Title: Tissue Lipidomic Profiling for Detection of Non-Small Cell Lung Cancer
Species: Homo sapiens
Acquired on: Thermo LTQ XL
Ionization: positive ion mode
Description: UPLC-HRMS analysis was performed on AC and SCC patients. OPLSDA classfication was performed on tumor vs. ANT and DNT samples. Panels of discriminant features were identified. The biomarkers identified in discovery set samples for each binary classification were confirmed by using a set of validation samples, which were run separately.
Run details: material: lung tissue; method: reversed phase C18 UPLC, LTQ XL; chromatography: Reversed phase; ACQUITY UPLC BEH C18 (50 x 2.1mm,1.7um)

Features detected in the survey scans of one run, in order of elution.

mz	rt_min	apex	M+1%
1303.214	17.43	1.3e4	39
146.808	17.43	1.1e4	-
1302.212	17.43	9.7e3	-
668.636	17.45	5.2e4	37
1345.254	17.45	4.1e4	121
1324.193	17.45	2.9e4	95
694.651	17.45	2.8e4	47
386.379	17.45	1.6e4	27
1019.953	17.45	9.7e3	81
980.866	17.45	8.6e3	72
720.667	17.47	3.7e4	41
442.401	17.47	2.2e4	24
1371.269	17.47	1.5e4	127
197.244	17.47	7.8e3	-
1276.197	17.47	7.2e3	75
1298.177	17.47	6.7e3	108
1423.041	17.47	5.6e3	65
1006.882	17.47	4.9e3	50
954.851	17.49	3.0e4	53
860.809	17.49	1.2e4	52
1397.285	17.49	1.1e4	97
834.793	17.49	6.8e3	45
988.944	17.49	4.9e3	60
864.804	17.51	3.1e4	48
890.819	17.51	1.7e4	61
916.835	17.51	5.0e3	67
838.788	17.52	1.9e4	58
772.699	17.55	3.6e4	38
930.851	17.65	2.7e4	65
909.790	17.65	8.5e3	-
956.867	17.65	7.7e3	79
100.650	17.65	6.2e3	-
100.539	17.67	1.2e4	-
883.774	17.69	1.2e4	54
857.759	17.69	6.6e3	61
910.793	17.71	5.9e3	-
862.824	17.75	8.2e3	56
836.809	17.77	6.4e3	54
892.834	17.77	5.1e3	71
866.819	17.77	4.6e3	54
774.714	17.79	9.4e3	57
